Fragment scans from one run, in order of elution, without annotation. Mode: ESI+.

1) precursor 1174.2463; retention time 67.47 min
552.6074: 999
622.6918: 987
267.2679: 641
323.3308: 567
534.5831: 73
296.3317: 44
538.5869: 43
941.5497: 41
320.3109: 40
718.6097: 40
369.0397: 38
1070.0699: 38
187.8244: 37
104.0064: 37
477.3578: 37
1128.2717: 36
713.1465: 36
484.1216: 35
443.0900: 34
166.1866: 34

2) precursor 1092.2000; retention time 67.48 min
553.6105: 999
539.5948: 986
538.5916: 523
554.6140: 506
552.6073: 490
540.5981: 454
296.3311: 62
297.3345: 43
282.3158: 27

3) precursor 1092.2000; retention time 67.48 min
553.7693: 999
539.7773: 933
552.8040: 743
538.7966: 730
554.7787: 263
540.7444: 231

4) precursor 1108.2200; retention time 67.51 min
554.6143: 999
555.6176: 624
553.6107: 607
556.6190: 162
552.6072: 157
297.3340: 28

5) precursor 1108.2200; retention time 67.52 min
554.8191: 999
555.8032: 664
553.8508: 642
556.7859: 177
552.8552: 159

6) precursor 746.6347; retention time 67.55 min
552.8240: 999
605.7695: 193
728.9591: 122
184.1750: 65
727.9979: 54

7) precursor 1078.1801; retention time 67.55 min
525.5795: 999
553.6104: 992
524.5756: 517
554.6137: 510
552.6072: 488
526.5828: 453
296.3309: 69
297.3346: 42
501.3815: 34
268.3000: 28
517.3755: 26

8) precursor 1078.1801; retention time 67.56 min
553.8223: 999
525.7960: 877
552.8259: 654
524.7831: 613
554.8004: 373
526.7964: 273
501.5686: 27
555.6849: 20

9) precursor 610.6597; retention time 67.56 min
355.0695: 999
285.0094: 334
299.0617: 277
221.0836: 236
149.0445: 192
239.0934: 146
592.6368: 146
582.6458: 145
281.0514: 122
400.9852: 117
356.0736: 94
581.6324: 82
418.9955: 81
562.6334: 76
415.0329: 68
95.0856: 66
352.3928: 62
354.3690: 58
344.9770: 56
270.2780: 50
167.0553: 49
283.2621: 47
326.3405: 45
328.3630: 44
298.3123: 41
121.0708: 36
451.8342: 35
543.9158: 35
243.2310: 33
401.9752: 33
460.4084: 31
560.9149: 31
265.1212: 30
373.3235: 30
188.9193: 30
236.8258: 28

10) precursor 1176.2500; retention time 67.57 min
623.8965: 999
624.8578: 690
622.8806: 407
552.7762: 133
553.8109: 125
554.7966: 54
625.5699: 29

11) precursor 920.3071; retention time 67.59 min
221.0840: 999
225.0426: 899
239.0946: 636
149.0448: 597
299.0615: 534
281.0509: 291
295.1028: 281
167.0554: 212
355.0693: 135
369.1210: 106
313.1138: 65
285.0097: 51
209.0111: 48
227.0215: 38
359.0288: 36
207.0317: 27
146.9812: 21

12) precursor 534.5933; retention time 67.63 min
285.7328: 999
324.6907: 653
268.7160: 520
325.7216: 471
517.8472: 302
352.6822: 145
298.6898: 141
503.4507: 115
269.7676: 86
353.8048: 62
506.1803: 61
293.7080: 49
473.7006: 45
488.1700: 36
365.7320: 35
421.4690: 28
516.3600: 23

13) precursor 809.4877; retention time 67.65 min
792.7280: 999
340.1887: 631
792.0536: 569
434.7928: 226
791.2402: 164
750.8071: 155
347.7219: 153
753.9934: 143
790.5538: 115
685.9512: 112
436.5013: 96
749.8055: 85
452.6996: 69
685.0063: 55
305.1710: 43
553.0299: 43
341.2826: 38
307.3073: 36
774.1385: 35
625.8392: 33
751.6981: 30
537.7905: 29
335.3160: 29
687.7975: 28
735.9423: 28
752.7017: 28
677.9226: 27
373.4363: 26
515.5085: 23
557.6056: 23
600.7706: 22
637.7544: 21
526.6930: 21
679.9648: 21
263.3141: 21
566.7762: 21

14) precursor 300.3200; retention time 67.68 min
240.2792: 999
85.1065: 946
83.0941: 878
245.2499: 683
258.0642: 646
191.1676: 337
153.1827: 215
215.2753: 202
258.7360: 171
263.0548: 156

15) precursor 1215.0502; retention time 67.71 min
1197.2942: 999
640.9738: 642
1198.3210: 595
488.7274: 484
1128.4119: 467
612.6168: 408
845.9666: 386
611.6244: 378
656.6987: 346
603.7108: 344
655.7094: 332
819.2067: 328
807.8372: 319
1139.2694: 314
652.7715: 314
435.1241: 305
552.9938: 301
599.6055: 287
640.0161: 277
877.2375: 260
1158.0115: 259
933.1528: 258
849.1654: 234
843.2030: 225
648.0377: 215
666.5953: 207
881.9907: 202
584.6135: 195
573.5604: 192
530.6803: 184
587.7811: 178
602.7939: 178
972.9872: 173
664.7920: 173
865.2930: 172
1158.8972: 166

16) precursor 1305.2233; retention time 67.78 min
1288.3608: 999
1289.4482: 325
1246.4313: 245
553.8215: 217
705.8816: 193
1046.1320: 192
721.8123: 192
283.2487: 187
1248.7230: 186
552.7003: 183
493.4702: 163
729.9098: 151
602.8859: 128
606.0903: 127
1024.1908: 124
1209.2932: 124
609.5883: 120
1015.0773: 118
1174.0970: 117
1076.2908: 116
679.7377: 115
1090.4713: 114
715.9324: 114
1054.2854: 114
525.2416: 114
727.6838: 114
313.0045: 114
755.8533: 113
1092.6211: 112
1160.6703: 106
1249.5846: 106
707.9017: 104
1066.1443: 100
1022.5416: 99
753.2844: 94
1088.4302: 91

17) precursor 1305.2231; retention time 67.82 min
1287.5347: 999
553.0232: 350
702.6935: 261
1013.9841: 255
1271.3975: 207
753.0668: 201
1226.4478: 193
753.9270: 177
744.7395: 171
1273.8743: 169
1015.1493: 164
1288.2885: 164
887.1769: 140
730.8713: 138
1245.1696: 136
646.0227: 130
719.8159: 120
736.8224: 119
1051.0305: 118
679.7783: 117
1145.8936: 113
620.8048: 113
534.5222: 113
773.2189: 112
948.1335: 110
1166.9395: 110
389.2469: 108
1012.2428: 102
825.2802: 97
979.0514: 96
1053.0614: 93
535.6091: 91
967.3049: 91
642.7988: 90
1234.6359: 90
746.6246: 90

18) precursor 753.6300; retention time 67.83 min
641.5046: 999
697.5673: 387
585.4425: 129
753.6301: 121

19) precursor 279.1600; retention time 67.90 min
205.1321: 999
149.1358: 186
205.8270: 118
204.0852: 72

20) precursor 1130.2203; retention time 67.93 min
578.8546: 999
552.8367: 859
1112.2953: 122
577.9551: 83
553.7194: 81
554.8890: 51
576.9562: 45
501.6919: 42
580.8248: 31
1070.4889: 31
543.7751: 28
571.7402: 23

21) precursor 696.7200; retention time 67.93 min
678.9470: 999
454.6510: 199
679.9490: 180
408.7318: 116
677.9688: 107
663.0684: 103
661.9420: 55
468.7034: 54
640.7563: 52
633.8974: 49
661.1556: 34
496.8133: 34
596.0266: 33
650.9993: 32
482.7553: 32
641.7742: 31
643.9410: 29
638.8323: 29
636.9583: 28
636.1742: 27
594.8440: 27
639.8719: 25
524.7781: 24
596.8840: 22
439.7600: 21
650.0566: 20

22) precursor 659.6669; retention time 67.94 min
641.9099: 999
623.8910: 129
641.1909: 108
603.8319: 93
601.8308: 88
519.7738: 69
589.9086: 69
642.8331: 67
571.8225: 61
533.7589: 60
613.8890: 58
491.6824: 54
575.8347: 53
547.7868: 50
561.8380: 47
585.8716: 45
505.7021: 45
599.8083: 34
583.9048: 33
543.7830: 33
225.2178: 31
617.9149: 28
197.2516: 27
183.2281: 25
501.7886: 23
459.6883: 23
624.7408: 23
221.2303: 22
627.8338: 21
603.0009: 21
193.2236: 21

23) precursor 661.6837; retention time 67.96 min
644.9483: 999
645.9268: 238
643.9386: 141
626.9565: 118
606.8887: 100
604.9817: 64
630.9687: 59
620.9930: 57
635.0409: 47
368.6731: 47
627.9433: 46
602.8049: 43
549.8643: 33
605.8747: 30
550.8695: 27
535.8373: 26
494.9420: 23
506.7549: 21
588.8998: 21
616.9259: 20

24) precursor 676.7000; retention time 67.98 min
658.9527: 999
659.9188: 989
657.9556: 178
641.9037: 155
620.8809: 91
649.0997: 89
644.9537: 69
640.9327: 49
647.0110: 48
618.8409: 43
644.0564: 40
602.9186: 36
630.9572: 36
616.9342: 35
340.6565: 35
620.2356: 33
410.6762: 26
634.9647: 25
533.9060: 20

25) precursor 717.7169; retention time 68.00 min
699.8973: 999
661.8027: 353
576.6687: 292
698.9283: 203
660.8235: 157
671.9789: 114
700.8114: 100
681.9103: 73
659.9225: 56
575.7903: 53
657.8307: 49
643.8768: 44
433.5157: 42
659.0267: 35
672.9247: 31
184.1832: 31
686.0160: 30
684.8274: 29
673.9655: 28
279.3133: 25
670.9739: 24
615.9419: 23
585.8076: 23
419.4578: 22
308.3812: 21
307.3528: 21
670.0475: 20

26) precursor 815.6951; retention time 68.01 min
798.0319: 999
184.1396: 825
798.9741: 715
546.7050: 283
797.1158: 221
630.7906: 184
759.9412: 171
184.8498: 171
545.6891: 135
544.7203: 130
550.7362: 129
520.7700: 122
574.7689: 121
781.0219: 116
572.6987: 96
519.7087: 96
547.7319: 95
548.7058: 95
573.7720: 94
494.7530: 93
756.0880: 87
364.4114: 69
496.7476: 67
758.0466: 63
493.6919: 63
518.7505: 62
492.7563: 59
780.0693: 56
756.9567: 51
570.7021: 50
600.7400: 49
549.7078: 46
495.7596: 43
491.7221: 42
543.6885: 40
542.6801: 39

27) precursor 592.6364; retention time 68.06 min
574.8232: 999
494.6922: 293
573.8398: 245
575.7797: 244

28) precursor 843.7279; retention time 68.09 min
826.0752: 999
184.1591: 997
658.8468: 479
825.1971: 175
808.1514: 89
827.1327: 79
787.9557: 73
785.0183: 55
786.0823: 54
784.0784: 53
657.6829: 49
524.8138: 33
812.0554: 33
770.0474: 25
523.8353: 24
798.1699: 24
731.8032: 22
587.7169: 20
391.4793: 20

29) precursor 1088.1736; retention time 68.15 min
501.3807: 999
536.5732: 178
552.6074: 160
502.3821: 70
618.5711: 58
324.1975: 53
590.6181: 50
916.1560: 46
233.9821: 45
140.8804: 44
338.9358: 43
156.1915: 42
524.1663: 42
388.3942: 41
540.7989: 41
1024.0031: 41
355.6724: 41
207.7621: 40

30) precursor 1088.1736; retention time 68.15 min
501.4987: 999
536.7290: 241
552.8448: 238
1070.3224: 208
502.5225: 155
1071.1437: 110
503.5899: 90
948.1459: 85
1028.2283: 82
529.6002: 80
473.5657: 62
1058.2117: 57
526.6774: 57
500.5966: 51
538.9530: 49
486.4650: 47
947.0845: 45
820.2529: 44
1046.1494: 43
485.5625: 41
823.9574: 40
1045.4568: 37
750.0214: 36
1030.1843: 32
928.1804: 32
800.2192: 32
764.9194: 31
821.0720: 31
550.8353: 31
1053.3982: 30
740.9091: 29
548.5719: 28
765.9059: 27
527.6554: 27
604.0906: 27
445.4871: 26

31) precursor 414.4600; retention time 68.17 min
359.1050: 999
396.4833: 102
257.9871: 27
360.1359: 24

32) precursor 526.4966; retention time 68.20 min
511.6754: 999

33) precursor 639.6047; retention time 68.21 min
201.2022: 999
621.8506: 417
173.1454: 276
620.8816: 149
622.8497: 110
219.2227: 91
145.1810: 55
604.8571: 54
426.6846: 51
173.8204: 50
202.0422: 50

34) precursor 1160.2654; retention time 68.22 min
608.6693: 999
552.6072: 622
300.3255: 102
296.3311: 47
356.3895: 28

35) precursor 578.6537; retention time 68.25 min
560.6138: 999
294.3154: 650
324.3626: 619
95.0858: 435
322.3470: 328
268.2997: 310
296.3310: 305
109.1014: 259

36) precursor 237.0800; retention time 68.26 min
195.0359: 999
116.9680: 465
237.0830: 126
134.9785: 65

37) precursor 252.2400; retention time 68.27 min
153.1812: 999
140.1732: 642
181.1303: 105
154.0152: 47

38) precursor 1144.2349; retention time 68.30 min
592.8229: 999
552.8043: 323
557.7172: 163
583.7333: 84
1126.3959: 80
559.6827: 63
529.7438: 56
585.7048: 50
1084.4205: 49
578.9392: 49
569.6613: 47
566.9257: 47
539.6161: 46
487.4993: 39
1070.2678: 33
1028.2864: 30
531.5884: 26
512.4967: 25
1135.8777: 24
1098.3967: 24
567.7620: 24
558.7217: 24
582.7627: 23
606.7374: 23
389.8343: 23
1032.3765: 22
806.1012: 22
786.5101: 21
541.6157: 20

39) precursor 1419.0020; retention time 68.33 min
843.7399: 999
1401.7119: 691
853.7476: 501
844.7289: 462
1178.4542: 456
826.7842: 365
1403.8131: 356
772.9812: 353
1257.3790: 352
815.8763: 347
1177.2938: 344
831.9382: 339
808.8613: 335
1286.6637: 323
842.8149: 315
735.0273: 311
745.8222: 288
871.7938: 288
832.7693: 285
492.5684: 278
1204.3759: 267
855.1263: 260
1165.3468: 257
825.6656: 251
790.4052: 247
1109.0564: 244
626.6304: 227
576.9862: 222
547.8913: 213
809.8145: 205
1046.0947: 203
1081.2933: 202
860.7897: 201
794.8519: 200
1400.7617: 199
744.2153: 193

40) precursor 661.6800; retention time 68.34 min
643.8962: 999
605.7689: 255
625.9332: 157
642.9482: 116
644.9133: 62
604.8721: 50
603.8519: 48
619.9311: 44
577.8770: 33
585.9128: 31
629.9370: 30
493.6915: 28
591.8828: 27
601.8735: 25
507.7727: 24
602.9296: 24
479.7286: 24
587.7533: 23
521.8458: 23
615.8907: 22
451.6913: 21
548.7134: 21

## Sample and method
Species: Homo sapiens
Mass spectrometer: LTQ Orbitrap Velos
Sample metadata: time: 12 h; material: primary human airway epithelial cells; method: lipidomics LC-MS/MS positive mode, HSS T3 column, LTQ Orbitrap Velos; treatment: mock infection
Dataset: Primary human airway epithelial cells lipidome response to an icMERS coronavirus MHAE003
